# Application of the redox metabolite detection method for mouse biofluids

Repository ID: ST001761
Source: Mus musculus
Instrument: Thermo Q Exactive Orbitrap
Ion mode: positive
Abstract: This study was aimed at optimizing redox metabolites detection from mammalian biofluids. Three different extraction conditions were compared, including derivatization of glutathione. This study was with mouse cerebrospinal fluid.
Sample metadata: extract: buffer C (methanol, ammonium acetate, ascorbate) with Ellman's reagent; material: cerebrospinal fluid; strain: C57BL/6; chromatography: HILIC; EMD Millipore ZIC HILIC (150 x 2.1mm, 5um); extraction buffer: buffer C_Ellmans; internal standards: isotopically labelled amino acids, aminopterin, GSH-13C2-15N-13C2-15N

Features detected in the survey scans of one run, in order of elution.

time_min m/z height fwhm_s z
7.96 167.045 3.6e4 15 -
7.96 125.107 3.5e4 100 -
7.96 278.247 3.1e4 30 -
7.96 88.112 3.0e4 36 -
7.96 224.113 2.8e4 15 -
7.96 230.175 2.8e4 21 -
7.96 122.096 2.5e4 46 -
7.98 208.045 9.8e4 52 -
7.98 156.984 4.0e4 28 -
7.98 425.287 3.7e4 30 -
7.98 244.118 3.5e4 19 -
7.98 141.006 2.7e4 21 -
8.01 155.045 4.3e4 25 -
8.01 283.049 2.9e4 13 -
8.03 146.117 6.5e4 16 -
8.03 446.053 5.0e4 15 -
8.03 285.200 4.2e4 57 -
8.03 287.221 3.4e4 151 -
8.03 215.066 2.3e4 13 -
8.06 340.047 8.5e4 16 -
8.06 211.019 8.1e4 21 -
8.06 279.118 6.0e4 18 -
8.06 144.029 5.8e4 45 -
8.06 191.111 5.6e4 34 -
8.06 80.948 5.4e4 30 -
8.06 293.134 3.8e4 12 -
8.06 581.993 3.7e4 16 -
8.06 217.154 3.5e4 15 -
8.06 231.097 3.1e4 12 -
8.06 329.159 2.8e4 42 -
8.06 418.352 2.8e4 13 -
8.06 258.044 2.7e4 13 -
8.06 170.117 2.7e4 12 -
8.06 158.081 2.6e4 13 -
8.06 332.005 2.5e4 78 -
8.06 270.315 2.3e4 7 -
8.08 319.005 1.3e5 18 -
8.08 594.030 1.2e5 18 1
8.08 197.089 4.4e4 13 -
8.08 325.007 4.4e4 16 -
8.08 225.196 4.0e4 84 -
8.08 226.097 2.8e4 42 -
8.08 173.119 2.7e4 33 -
8.08 172.141 2.7e4 27 -
8.08 257.152 2.5e4 13 -
8.08 125.096 2.4e4 10 -
8.08 234.047 2.4e4 12 -
8.08 194.154 2.2e4 31 -
8.08 234.982 2.2e4 31 -
8.11 338.050 7.9e4 18 -
8.11 717.059 6.1e4 15 -
8.11 709.072 6.1e4 13 -
8.11 182.033 5.5e4 36 -
8.11 285.046 4.3e4 13 -
8.11 444.056 4.1e4 13 -
8.11 263.000 3.9e4 12 -
8.11 238.092 3.4e4 15 -
8.11 499.057 3.1e4 9 -
8.11 448.050 2.9e4 12 -
8.11 758.220 2.7e4 9 -
8.11 612.181 2.7e4 43 -
8.11 876.798 2.4e4 12 -
8.11 497.059 2.4e4 9 -
8.11 74.060 2.0e4 13 -
8.13 715.063 9.6e4 18 -
8.13 711.069 9.5e4 19 -
8.13 592.936 6.7e4 18 -
8.13 177.043 5.2e4 15 -
8.13 366.976 5.0e4 16 -
8.13 336.052 4.8e4 16 -
8.13 342.043 4.1e4 15 -
8.13 184.030 3.4e4 12 -
8.13 294.956 2.8e4 27 -
8.13 122.060 2.3e4 30 -
8.16 202.034 9.8e4 13 -
8.16 203.139 6.0e4 18 -
8.16 247.092 5.7e4 25 -
8.16 217.082 5.5e4 22 -
8.16 419.964 3.9e4 9 -
8.16 630.048 3.5e4 9 -
8.16 127.050 3.3e4 30 -
8.16 390.321 2.9e4 16 -
8.18 142.050 2.6e4 15 -
8.18 168.077 2.3e4 9 -
8.18 247.057 2.3e4 10 -
8.21 259.092 4.7e4 16 -
8.21 572.950 2.9e4 12 -
8.21 118.068 2.5e4 18 -
8.21 314.146 2.2e4 16 -
8.23 181.008 7.4e4 27 -
8.23 237.169 3.1e4 12 -
8.23 252.123 2.9e4 14 -
8.23 185.117 2.7e4 21 -
8.23 293.063 2.5e4 10 -
8.23 141.006 2.5e4 6 -
8.26 183.162 1.1e5 16 -
8.26 185.159 4.6e4 11 -
8.26 196.126 2.9e4 22 -
8.26 230.175 2.5e4 31 -
8.28 275.257 3.4e4 49 -
8.28 426.209 3.1e4 18 -
8.28 251.070 2.3e4 18 -
8.28 212.164 2.1e4 15 -
8.28 242.284 2.1e4 14 -
8.31 276.144 8.9e4 15 -
8.31 280.104 3.2e4 75 -
8.31 189.985 3.2e4 22 -
8.31 249.108 3.1e4 25 -
8.31 489.360 2.9e4 17 -
8.31 333.299 2.8e4 34 -
8.31 496.420 2.4e4 14 -
8.31 210.112 2.3e4 21 -
8.31 99.055 2.2e4 15 -
8.33 236.014 9.5e4 20 -
8.33 553.015 6.3e4 21 -
8.33 300.165 3.8e4 20 -
8.33 127.086 3.3e4 49 -
8.33 139.075 2.8e4 25 -
8.33 300.201 2.6e4 25 -
8.33 126.066 2.4e4 8 -
8.33 309.041 2.4e4 15 -
8.33 193.159 2.1e4 25 -
8.36 278.268 3.0e4 30 -
8.36 450.023 2.9e4 15 -
8.36 235.056 2.6e4 17 -
8.36 449.293 2.5e4 17 -
8.36 188.129 2.4e4 13 -
8.36 444.404 2.2e4 9 -
8.36 702.534 1.9e4 14 -
8.38 164.067 9.6e4 40 -
8.38 139.018 8.0e4 43 -
8.38 230.113 3.6e4 15 -
8.38 208.133 2.5e4 34 -
8.38 425.363 2.2e4 20 -
8.41 236.113 2.8e4 27 -
8.41 612.180 2.6e4 17 -
8.43 512.415 6.8e4 113 -
8.43 358.979 6.7e4 46 -
8.43 262.128 5.4e4 11 -
8.43 477.397 4.1e4 34 -
8.43 406.131 3.8e4 22 -
8.43 270.217 3.1e4 30 -
8.43 125.096 2.6e4 16 -
8.43 100.024 2.5e4 15 -
8.43 141.139 2.3e4 10 -
8.43 122.060 2.2e4 12 -
8.46 200.164 5.4e4 163 -
8.46 626.978 4.7e4 25 -
8.46 233.063 4.2e4 22 -
8.46 243.965 4.1e4 27 -
8.46 291.252 3.2e4 136 -
8.46 115.075 3.0e4 33 -
8.46 685.201 2.4e4 21 -
8.46 166.046 2.0e4 8 -
8.48 156.987 9.4e4 40 -
8.48 166.144 2.4e4 15 -
8.51 317.149 3.0e4 10 -
8.51 143.039 2.9e4 22 -
8.51 208.081 2.6e4 16 -
8.53 128.953 5.3e4 25 -
8.53 244.118 2.6e4 13 -
8.56 248.112 1.1e5 13 -
8.56 435.300 8.0e4 37 -
8.56 241.129 6.2e4 12 -
8.56 314.084 6.2e4 15 -
8.56 520.435 5.1e4 63 -
8.56 255.058 5.0e4 24 -
8.56 252.159 4.1e4 156 -
8.56 247.092 3.8e4 10 -
8.56 416.001 3.7e4 19 -
8.56 109.101 3.5e4 93 -
8.56 336.016 3.5e4 36 -
8.56 378.357 2.5e4 25 -
8.58 203.066 1.2e5 21 -
8.58 493.349 7.7e4 40 -
8.58 521.381 7.6e4 40 -
8.58 141.051 7.6e4 43 -
8.58 250.050 7.4e4 64 -
8.58 203.183 6.0e4 73 -
8.58 154.134 5.9e4 97 -
8.58 166.097 5.3e4 174 -
8.58 337.030 4.8e4 13 -
8.58 457.157 4.7e4 18 -
8.58 169.133 4.6e4 174 -
8.58 364.342 4.4e4 34 -
8.58 160.181 4.1e4 78 -
8.58 170.129 3.7e4 43 -
8.58 549.412 3.4e4 16 -
8.58 148.097 3.4e4 24 -
8.58 211.180 2.9e4 16 -
8.58 74.113 2.6e4 25 -
8.58 193.122 2.6e4 34 -
8.61 225.048 9.8e4 15 -
8.61 261.120 8.8e4 34 -
8.61 150.112 6.6e4 142 -
8.61 231.058 6.2e4 60 -
8.61 174.087 4.9e4 21 -
8.61 455.142 4.4e4 9 -
8.61 279.047 3.7e4 19 -
8.61 107.070 3.3e4 118 -
